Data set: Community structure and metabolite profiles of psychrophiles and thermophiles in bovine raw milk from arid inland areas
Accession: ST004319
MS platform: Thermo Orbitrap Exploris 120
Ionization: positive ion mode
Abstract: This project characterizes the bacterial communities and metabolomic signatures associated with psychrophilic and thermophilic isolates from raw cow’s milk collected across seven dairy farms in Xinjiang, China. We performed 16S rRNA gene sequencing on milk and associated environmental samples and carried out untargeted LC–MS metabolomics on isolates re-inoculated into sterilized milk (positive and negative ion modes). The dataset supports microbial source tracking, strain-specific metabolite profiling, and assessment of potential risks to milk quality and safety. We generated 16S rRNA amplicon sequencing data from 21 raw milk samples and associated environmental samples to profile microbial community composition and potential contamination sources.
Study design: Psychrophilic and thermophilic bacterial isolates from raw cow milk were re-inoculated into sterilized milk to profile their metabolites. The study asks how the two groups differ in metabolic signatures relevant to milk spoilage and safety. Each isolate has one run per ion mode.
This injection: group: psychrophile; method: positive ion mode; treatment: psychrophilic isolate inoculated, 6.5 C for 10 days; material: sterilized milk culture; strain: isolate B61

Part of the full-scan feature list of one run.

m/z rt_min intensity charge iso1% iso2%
890.6945 6.91 1.5e5 - - -
326.3426 6.91 1.3e5 - - -
396.3711 6.91 1.3e5 - - -
510.4888 6.91 1.1e5 - - -
113.0169 6.91 2.2e5 - - -
155.9940 6.91 2.1e5 - - -
135.0807 6.91 2.1e5 - - -
579.5319 6.91 2.1e5 - - -
715.5112 6.91 1.8e5 - - -
384.7174 6.92 4.2e5 2 46 -
367.7647 6.92 2.8e5 - - -
313.2744 6.92 2.2e5 - - -
457.3241 6.92 2.1e5 - - -
858.4238 6.92 1.9e5 - - -
424.2784 6.92 1.7e5 - - -
281.2479 6.92 1.3e5 - - -
410.4728 6.92 3.3e5 - - -
694.4509 6.92 2.1e5 - - -
939.4731 6.92 2.1e5 - - -
843.6126 6.92 2.1e5 - - -
702.5088 6.92 1.8e5 - - -
743.1960 6.92 1.6e5 - - -
334.3108 6.92 1.4e5 - - -
542.5150 6.92 1.4e5 - - -
640.6245 6.92 1.4e5 - - -
445.3677 6.92 1.4e5 - - -
810.5577 6.92 1.3e5 - - -
130.0501 6.92 1.2e5 - - -
199.1808 6.92 1.1e5 - - -
159.9694 6.93 4.7e5 - - -
862.2314 6.93 3.0e5 - - -
766.5324 6.93 2.4e5 - - -
782.7555 6.93 1.9e5 - - -
600.4689 6.93 1.8e5 - - -
394.3536 6.93 1.4e5 - - -
947.7458 6.93 4.7e5 1 41 -
700.4993 6.93 2.8e5 - - -
195.1229 6.93 2.6e5 - - -
764.5217 6.93 2.4e5 - - -
638.2165 6.93 1.8e5 - - -
262.1806 6.93 1.8e5 - - -
183.9889 6.93 1.6e5 - - -
101.1959 6.93 1.4e5 - - -
584.4743 6.93 1.3e5 - - -
738.6245 6.93 1.2e5 - - -
690.1969 6.93 1.0e5 - - -
863.0227 6.94 4.7e5 - - -
852.2064 6.94 4.7e5 - - -
104.1071 6.94 2.9e5 - - -
722.5081 6.94 2.7e5 - - -
911.5572 6.94 1.9e5 - - -
230.1403 6.94 1.9e5 - - -
110.5184 6.94 1.4e5 - - -
129.1024 6.94 1.3e5 - - -
452.3951 6.94 1.3e5 - - -
714.5075 6.94 3.7e5 - - -
286.2743 6.94 2.7e5 - - -
704.5224 6.94 1.7e5 - - -
409.3837 6.94 1.6e5 - - -
745.5574 6.94 1.1e5 - - -
548.3626 6.95 2.1e5 - - -
859.4176 6.95 2.0e5 - - -
963.5875 6.95 1.3e5 - - -
534.8260 6.95 1.2e5 - - -
711.5220 6.95 2.5e5 - - -
783.5680 6.95 2.0e5 - - -
808.5870 6.95 1.8e5 - - -
231.1244 6.95 1.8e5 - - -
853.3962 6.95 1.6e5 - - -
397.4605 6.95 1.6e5 - - -
700.6461 6.95 1.5e5 - - -
950.5739 6.95 1.5e5 - - -
817.7822 6.95 1.0e5 - - -
683.4338 6.96 2.4e5 - - -
782.1643 6.96 2.0e5 - - -
398.3403 6.96 1.9e5 - - -
721.5105 6.96 1.9e5 - - -
282.9109 6.96 1.9e5 - - -
782.8198 6.96 1.6e5 - - -
798.3183 6.96 1.6e5 - - -
849.6306 6.96 1.6e5 - - -
473.3456 6.96 1.4e5 - - -
163.0392 6.96 1.3e5 - - -
780.9721 6.96 1.3e5 - - -
688.4594 6.96 4.7e5 1 54 -
864.2152 6.96 3.3e5 - - -
885.6449 6.96 2.5e5 - - -
138.9955 6.96 2.2e5 - - -
542.4264 6.96 1.5e5 - - -
732.5540 6.96 1.4e5 - - -
683.6392 6.96 1.4e5 - - -
114.0663 6.96 1.3e5 - - -
610.2181 6.96 1.2e5 - - -
429.0894 6.96 1.1e5 - - -
863.4240 6.97 2.5e5 - - -
666.4761 6.97 2.3e5 - - -
498.4009 6.97 1.9e5 - - -
615.1818 6.97 1.7e5 - - -
644.4950 6.97 1.5e5 - - -
570.5465 6.97 1.5e5 - - -
